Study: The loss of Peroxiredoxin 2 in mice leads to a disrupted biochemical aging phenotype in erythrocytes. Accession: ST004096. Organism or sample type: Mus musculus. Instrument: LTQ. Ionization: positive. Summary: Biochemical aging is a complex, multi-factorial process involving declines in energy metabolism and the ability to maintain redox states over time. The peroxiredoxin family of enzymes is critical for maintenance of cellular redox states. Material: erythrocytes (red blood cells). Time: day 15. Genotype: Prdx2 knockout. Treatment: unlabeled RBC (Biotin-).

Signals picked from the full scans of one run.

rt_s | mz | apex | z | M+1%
364 | 365.4 | 1.8e4 | - | -
364 | 527.9 | 1.7e4 | - | -
364 | 405.4 | 1.5e4 | - | -
364 | 895.8 | 1.1e4 | - | -
364 | 672.4 | 1.7e4 | - | -
364 | 718.4 | 1.2e4 | - | -
364 | 287.3 | 1.0e4 | - | -
364 | 721.5 | 3.4e4 | 1 | 43
364 | 133.1 | 2.8e4 | - | -
364 | 187.1 | 2.4e4 | - | -
364 | 844.4 | 2.4e4 | - | -
364 | 983.7 | 1.2e4 | - | -
364 | 233.3 | 1.2e4 | - | -
365 | 744.3 | 5.8e4 | 1 | 38
365 | 129.1 | 3.5e4 | - | -
365 | 367.3 | 2.6e4 | - | -
365 | 782.4 | 2.6e4 | - | -
365 | 778.3 | 2.1e4 | - | -
365 | 239.1 | 1.9e4 | - | -
365 | 822.3 | 1.6e4 | - | -
365 | 845.9 | 1.5e4 | - | -
365 | 429.3 | 1.4e4 | - | -
365 | 352.3 | 1.2e4 | - | -
365 | 514.2 | 1.2e4 | - | -
365 | 655.9 | 1.1e4 | - | -
365 | 319.2 | 1.0e4 | - | -
365 | 868.4 | 9.9e3 | - | -
365 | 545.3 | 8.7e3 | - | -
365 | 791.6 | 2.6e4 | - | -
365 | 847.0 | 2.0e4 | - | -
365 | 329.3 | 1.9e4 | - | -
365 | 871.2 | 1.4e4 | - | -
365 | 554.3 | 1.0e4 | - | -
365 | 275.2 | 1.0e4 | - | -
365 | 865.5 | 7.8e3 | - | -
366 | 849.8 | 3.1e4 | 1 | 68
366 | 361.4 | 2.5e4 | - | -
366 | 437.2 | 2.2e4 | - | -
366 | 333.4 | 2.2e4 | - | -
366 | 422.4 | 1.9e4 | - | -
366 | 838.4 | 1.7e4 | - | -
366 | 781.6 | 1.7e4 | - | -
366 | 857.3 | 1.7e4 | - | -
366 | 717.4 | 1.5e4 | - | -
366 | 756.3 | 1.4e4 | - | -
366 | 339.3 | 1.4e4 | - | -
366 | 635.2 | 1.3e4 | - | -
366 | 317.2 | 1.3e4 | - | -
366 | 710.5 | 1.2e4 | - | -
366 | 443.3 | 1.2e4 | - | -
366 | 608.5 | 1.1e4 | - | -
366 | 252.0 | 9.5e3 | - | -
366 | 430.2 | 8.6e3 | - | -
366 | 200.1 | 5.9e4 | - | -
366 | 390.4 | 5.5e4 | - | -
366 | 824.8 | 5.0e4 | - | -
366 | 425.1 | 3.9e4 | - | -
366 | 817.8 | 3.7e4 | - | -
366 | 468.0 | 3.4e4 | - | -
366 | 701.2 | 3.0e4 | - | -
366 | 843.7 | 2.9e4 | - | -
366 | 859.4 | 2.8e4 | 1 | 48
366 | 840.1 | 2.8e4 | 1 | 84
366 | 823.7 | 2.7e4 | - | -
366 | 894.2 | 2.1e4 | - | -
366 | 334.5 | 2.0e4 | - | -
366 | 634.6 | 1.7e4 | - | -
366 | 546.4 | 1.7e4 | - | -
366 | 661.8 | 1.6e4 | - | -
366 | 524.2 | 1.4e4 | - | -
366 | 698.2 | 1.4e4 | - | -
366 | 892.3 | 1.2e4 | - | -
366 | 511.3 | 1.2e4 | - | -
366 | 261.1 | 1.2e4 | - | -
366 | 131.2 | 1.0e4 | - | -
366 | 537.4 | 9.7e3 | - | -
366 | 128.3 | 9.0e3 | - | -
366 | 431.4 | 5.0e4 | - | -
366 | 833.3 | 4.6e4 | 1 | 84
366 | 130.2 | 4.6e4 | - | -
366 | 323.3 | 3.7e4 | - | -
366 | 232.1 | 3.2e4 | - | -
366 | 257.1 | 2.5e4 | - | -
366 | 730.4 | 2.4e4 | - | -
366 | 509.5 | 2.2e4 | - | -
366 | 578.4 | 2.1e4 | - | -
366 | 775.5 | 2.0e4 | - | -
366 | 369.3 | 1.6e4 | - | -
366 | 725.3 | 1.5e4 | - | -
366 | 866.3 | 1.5e4 | - | -
366 | 663.6 | 1.3e4 | - | -
366 | 630.6 | 1.1e4 | - | -
367 | 738.3 | 5.5e4 | 1 | 47
367 | 647.0 | 4.6e4 | 1 | 60
367 | 453.3 | 4.3e4 | - | -
367 | 898.4 | 4.1e4 | 1 | 28
367 | 258.2 | 3.0e4 | - | -
367 | 377.3 | 2.8e4 | - | -
367 | 893.7 | 2.7e4 | - | -
367 | 320.9 | 2.6e4 | - | -
367 | 423.2 | 2.4e4 | - | -
367 | 752.4 | 2.3e4 | - | -
367 | 703.2 | 2.3e4 | - | -
367 | 415.4 | 2.2e4 | - | -
367 | 375.3 | 1.9e4 | - | -
367 | 381.3 | 1.8e4 | - | -
367 | 901.3 | 1.6e4 | - | -
367 | 885.2 | 1.6e4 | - | -
367 | 373.3 | 1.5e4 | - | -
367 | 472.3 | 1.5e4 | - | -
367 | 343.3 | 1.4e4 | - | -
367 | 883.4 | 1.3e4 | - | -
367 | 348.3 | 1.2e4 | - | -
367 | 829.1 | 5.6e4 | - | -
367 | 825.3 | 4.3e4 | - | -
367 | 148.3 | 4.3e4 | - | -
367 | 399.2 | 3.8e4 | - | -
367 | 490.3 | 2.7e4 | - | -
367 | 691.3 | 2.6e4 | - | -
367 | 652.2 | 2.5e4 | 1 | 46
367 | 842.9 | 2.2e4 | - | -
367 | 740.5 | 2.2e4 | 1 | 73
367 | 504.3 | 2.1e4 | - | -
367 | 157.2 | 1.9e4 | - | -
367 | 439.3 | 1.9e4 | - | -
367 | 644.1 | 1.8e4 | - | -
367 | 335.2 | 1.6e4 | - | -
367 | 876.0 | 1.5e4 | - | -
367 | 118.2 | 1.4e4 | - | -
367 | 282.2 | 1.4e4 | - | -
367 | 363.1 | 1.3e4 | - | -
367 | 751.2 | 1.3e4 | - | -
367 | 452.4 | 1.3e4 | - | -
367 | 636.2 | 1.1e4 | - | -
367 | 347.2 | 1.1e4 | - | -
367 | 349.2 | 1.1e4 | - | -
367 | 344.3 | 1.1e4 | - | -
367 | 783.3 | 9.7e3 | - | -
367 | 629.6 | 9.7e3 | - | -
367 | 379.3 | 9.5e3 | - | -
368 | 807.2 | 6.5e4 | - | -
368 | 831.3 | 3.4e4 | - | -
368 | 326.3 | 2.7e4 | - | -
368 | 894.6 | 2.6e4 | - | -
368 | 322.1 | 2.6e4 | - | -
368 | 701.5 | 2.4e4 | - | -
368 | 794.6 | 2.3e4 | - | -
368 | 876.4 | 2.1e4 | - | -
368 | 822.9 | 2.1e4 | - | -
368 | 290.1 | 2.0e4 | - | -
368 | 846.4 | 1.8e4 | 1 | 81
368 | 380.2 | 1.7e4 | - | -
368 | 533.4 | 1.5e4 | - | -
368 | 253.2 | 1.5e4 | - | -
368 | 683.2 | 1.4e4 | - | -
368 | 688.5 | 1.2e4 | - | -
368 | 138.2 | 1.2e4 | - | -
368 | 517.2 | 1.0e4 | - | -
368 | 330.8 | 6.5e4 | - | -
368 | 774.3 | 4.5e4 | 1 | 69
368 | 638.3 | 3.3e4 | - | -
368 | 507.4 | 2.7e4 | - | -
368 | 899.5 | 2.4e4 | - | -
368 | 311.2 | 2.2e4 | - | -
368 | 874.3 | 1.9e4 | 1 | 62
368 | 273.0 | 1.7e4 | - | -
368 | 444.2 | 1.4e4 | - | -
368 | 319.9 | 1.3e4 | - | -
368 | 884.0 | 1.3e4 | - | -
368 | 914.0 | 1.3e4 | - | -
368 | 700.2 | 1.2e4 | - | -
368 | 526.1 | 6.5e4 | - | -
368 | 428.1 | 3.4e4 | 1 | 44
368 | 160.4 | 3.3e4 | - | -
368 | 413.9 | 3.1e4 | - | -
368 | 336.2 | 2.4e4 | - | -
368 | 821.9 | 2.0e4 | - | -
368 | 352.5 | 1.9e4 | - | -
368 | 341.3 | 1.3e4 | - | -
369 | 615.4 | 4.6e4 | - | -
369 | 659.7 | 4.6e4 | - | -
369 | 637.6 | 4.5e4 | - | -
369 | 853.9 | 4.0e4 | - | -
369 | 540.4 | 2.8e4 | 1 | 52
369 | 191.1 | 2.5e4 | - | -
369 | 470.3 | 2.1e4 | - | -
369 | 882.3 | 1.9e4 | - | -
369 | 190.1 | 1.9e4 | - | -
369 | 389.3 | 1.9e4 | - | -
369 | 309.1 | 1.8e4 | - | -
369 | 860.9 | 1.6e4 | - | -
369 | 141.2 | 1.3e4 | - | -
369 | 310.1 | 1.2e4 | - | -
369 | 644.5 | 1.2e4 | - | -
369 | 729.2 | 9.1e3 | - | -
369 | 896.4 | 3.4e4 | 1 | 88
369 | 482.9 | 3.3e4 | - | -
369 | 819.6 | 3.3e4 | - | -
369 | 332.0 | 3.2e4 | - | -
369 | 308.1 | 2.8e4 | - | -
369 | 189.0 | 2.7e4 | - | -
369 | 184.2 | 2.4e4 | - | -
369 | 270.2 | 2.0e4 | - | -
369 | 489.3 | 1.9e4 | - | -
369 | 262.1 | 1.7e4 | - | -
369 | 264.2 | 1.6e4 | - | -
369 | 796.7 | 1.5e4 | - | -
369 | 458.4 | 1.2e4 | - | -
369 | 460.2 | 1.1e4 | - | -
370 | 593.5 | 6.0e4 | - | -
370 | 302.2 | 3.8e4 | - | -
370 | 332.7 | 3.7e4 | - | -
370 | 405.5 | 3.6e4 | - | -
370 | 479.2 | 3.3e4 | - | -
370 | 313.3 | 3.0e4 | - | -
370 | 337.9 | 2.9e4 | - | -
370 | 404.4 | 2.9e4 | - | -
370 | 406.4 | 2.9e4 | - | -
370 | 467.0 | 2.8e4 | - | -
370 | 334.7 | 2.4e4 | - | -
370 | 877.4 | 2.3e4 | - | -
370 | 682.2 | 2.3e4 | - | -
370 | 491.6 | 2.3e4 | - | -
370 | 346.2 | 1.7e4 | - | -
370 | 463.5 | 1.4e4 | - | -
370 | 586.1 | 1.3e4 | - | -
370 | 477.2 | 9.3e3 | - | -
370 | 746.4 | 7.0e4 | 1 | 39
370 | 312.5 | 6.1e4 | - | -
370 | 279.1 | 5.6e4 | - | -
370 | 802.7 | 5.2e4 | - | -
370 | 192.0 | 3.5e4 | - | -
370 | 616.1 | 2.9e4 | - | -
370 | 301.1 | 2.7e4 | - | -
370 | 265.2 | 2.1e4 | - | -
370 | 162.3 | 1.7e4 | - | -
370 | 843.2 | 1.6e4 | - | -
370 | 848.3 | 1.5e4 | - | -
370 | 536.1 | 1.5e4 | - | -
370 | 560.5 | 1.3e4 | - | -
370 | 610.0 | 1.3e4 | - | -
370 | 564.2 | 1.3e4 | - | -
370 | 512.0 | 1.2e4 | - | -
370 | 632.1 | 1.1e4 | - | -
370 | 499.3 | 1.0e4 | - | -
370 | 404.8 | 5.9e4 | - | -
370 | 179.1 | 5.0e4 | - | -
370 | 827.7 | 3.9e4 | - | -
370 | 571.2 | 3.8e4 | - | -
370 | 572.2 | 3.7e4 | - | -
370 | 776.4 | 3.1e4 | - | -
370 | 767.4 | 2.7e4 | - | -
370 | 292.2 | 2.4e4 | - | -
370 | 414.5 | 2.4e4 | - | -
370 | 720.2 | 2.0e4 | - | -
370 | 903.4 | 2.0e4 | - | -
370 | 216.2 | 1.8e4 | - | -
370 | 706.2 | 1.7e4 | - | -
370 | 879.0 | 1.5e4 | - | -
370 | 910.4 | 1.4e4 | - | -
370 | 448.1 | 1.3e4 | - | -
370 | 493.1 | 1.3e4 | - | -
370 | 567.3 | 1.2e4 | - | -
371 | 306.4 | 6.6e4 | - | -
371 | 302.9 | 5.7e4 | - | -
371 | 326.7 | 5.1e4 | - | -
371 | 571.7 | 5.0e4 | - | -
371 | 400.4 | 4.7e4 | - | -
371 | 503.3 | 4.6e4 | - | -
371 | 803.3 | 3.1e4 | - | -
371 | 836.1 | 3.0e4 | - | -
371 | 510.0 | 2.7e4 | - | -
371 | 387.4 | 2.5e4 | - | -
371 | 770.4 | 2.4e4 | - | -
371 | 816.9 | 2.1e4 | - | -
371 | 519.2 | 1.8e4 | - | -
371 | 866.1 | 1.6e4 | - | -
371 | 734.6 | 1.6e4 | 1 | 65
371 | 116.2 | 1.5e4 | - | -
371 | 549.5 | 5.9e4 | 1 | 28
371 | 164.1 | 5.6e4 | - | -
371 | 304.8 | 4.2e4 | - | -
371 | 798.4 | 3.0e4 | - | -
371 | 482.3 | 2.5e4 | - | -
371 | 507.2 | 2.4e4 | - | -
371 | 700.5 | 2.4e4 | - | -
371 | 582.9 | 2.3e4 | - | -
371 | 561.6 | 2.1e4 | - | -
371 | 449.3 | 2.0e4 | - | -
371 | 300.1 | 2.0e4 | - | -
371 | 226.1 | 1.9e4 | - | -
371 | 376.1 | 1.9e4 | - | -
371 | 781.6 | 1.8e4 | - | -
371 | 260.1 | 1.6e4 | - | -
371 | 475.3 | 1.5e4 | - | -
371 | 722.9 | 1.1e4 | - | -
372 | 329.9 | 6.7e4 | - | -
372 | 305.7 | 3.7e4 | - | -
372 | 542.3 | 2.2e4 | - | -
372 | 892.4 | 2.2e4 | - | -
372 | 894.3 | 2.0e4 | - | -
372 | 481.4 | 1.9e4 | - | -
372 | 778.5 | 1.9e4 | - | -
372 | 915.4 | 1.8e4 | - | -
372 | 508.3 | 1.8e4 | - | -
372 | 726.4 | 1.8e4 | - | -
372 | 845.1 | 1.5e4 | - | -
372 | 751.5 | 1.5e4 | - | -
372 | 679.0 | 1.3e4 | - | -
372 | 458.1 | 1.1e4 | - | -
372 | 527.4 | 5.3e4 | - | -
372 | 392.1 | 5.2e4 | - | -
372 | 801.9 | 4.3e4 | - | -
372 | 749.6 | 3.4e4 | - | -
372 | 385.3 | 3.4e4 | - | -
372 | 529.7 | 2.3e4 | - | -
372 | 859.2 | 2.2e4 | - | -
372 | 782.4 | 2.1e4 | - | -
372 | 816.4 | 2.0e4 | - | -
372 | 343.4 | 2.0e4 | - | -
372 | 525.3 | 1.9e4 | - | -
372 | 730.1 | 1.9e4 | - | -
372 | 753.3 | 1.8e4 | - | -
372 | 718.2 | 1.6e4 | - | -
372 | 649.3 | 1.5e4 | - | -
372 | 370.2 | 1.3e4 | - | -
372 | 451.1 | 1.2e4 | - | -
372 | 341.6 | 1.2e4 | - | -
372 | 469.9 | 1.0e4 | - | -
372 | 614.2 | 9.7e3 | - | -
372 | 689.3 | 6.1e4 | 1 | 47
372 | 756.5 | 3.4e4 | 1 | 64
372 | 218.9 | 2.7e4 | - | -
372 | 505.2 | 2.6e4 | - | -
372 | 733.6 | 2.5e4 | - | -
372 | 768.5 | 2.2e4 | 1 | 64
372 | 496.7 | 1.3e4 | - | -
372 | 922.5 | 1.1e4 | - | -
373 | 234.1 | 6.3e4 | - | -
373 | 222.2 | 3.6e4 | - | -
373 | 750.5 | 3.3e4 | - | -
373 | 496.1 | 2.6e4 | - | -
373 | 300.1 | 2.6e4 | - | -
373 | 741.3 | 2.2e4 | - | -
373 | 364.3 | 2.0e4 | - | -
373 | 429.4 | 1.9e4 | - | -
373 | 277.1 | 1.5e4 | - | -
373 | 462.7 | 1.1e4 | - | -
373 | 390.5 | 5.8e4 | - | -
373 | 329.0 | 5.0e4 | - | -
373 | 362.2 | 4.5e4 | - | -
373 | 748.5 | 4.4e4 | - | -
373 | 255.2 | 3.5e4 | - | -
373 | 838.6 | 2.8e4 | - | -
373 | 506.2 | 2.7e4 | - | -
373 | 393.2 | 2.5e4 | - | -
373 | 386.9 | 2.4e4 | - | -
373 | 333.9 | 2.4e4 | - | -
373 | 544.1 | 2.3e4 | - | -
373 | 344.2 | 2.1e4 | - | -
373 | 221.0 | 2.0e4 | - | -
373 | 284.2 | 2.0e4 | - | -
373 | 538.3 | 1.9e4 | - | -
373 | 263.1 | 1.8e4 | - | -
373 | 879.4 | 1.5e4 | - | -
373 | 698.1 | 1.5e4 | - | -
373 | 472.5 | 1.1e4 | - | -
374 | 304.0 | 4.7e4 | - | -
374 | 445.3 | 3.7e4 | - | -
374 | 796.5 | 3.5e4 | - | -
374 | 256.2 | 3.2e4 | - | -
374 | 839.5 | 2.7e4 | - | -
374 | 306.4 | 2.6e4 | - | -
374 | 363.1 | 2.4e4 | - | -
374 | 438.0 | 2.2e4 | - | -
374 | 483.2 | 1.7e4 | - | -
374 | 276.0 | 1.5e4 | - | -
374 | 535.2 | 1.5e4 | - | -
374 | 494.3 | 1.4e4 | - | -
374 | 587.3 | 1.3e4 | - | -
374 | 557.2 | 9.5e3 | - | -
374 | 422.3 | 6.6e4 | - | -
374 | 223.1 | 4.9e4 | - | -
374 | 382.2 | 3.3e4 | - | -
374 | 477.5 | 3.1e4 | - | -
374 | 218.1 | 3.1e4 | - | -
374 | 584.2 | 3.0e4 | - | -
374 | 874.9 | 2.9e4 | - | -
374 | 100.2 | 2.8e4 | - | -
374 | 862.7 | 2.7e4 | 1 | 57
374 | 293.2 | 2.4e4 | - | -
374 | 847.7 | 2.3e4 | - | -
374 | 447.3 | 2.3e4 | - | -
374 | 328.2 | 2.3e4 | - | -
374 | 482.0 | 2.1e4 | - | -
374 | 552.1 | 1.9e4 | - | -
374 | 920.5 | 1.8e4 | - | -
374 | 519.7 | 1.8e4 | - | -
374 | 554.4 | 1.5e4 | - | -
374 | 674.0 | 1.4e4 | - | -
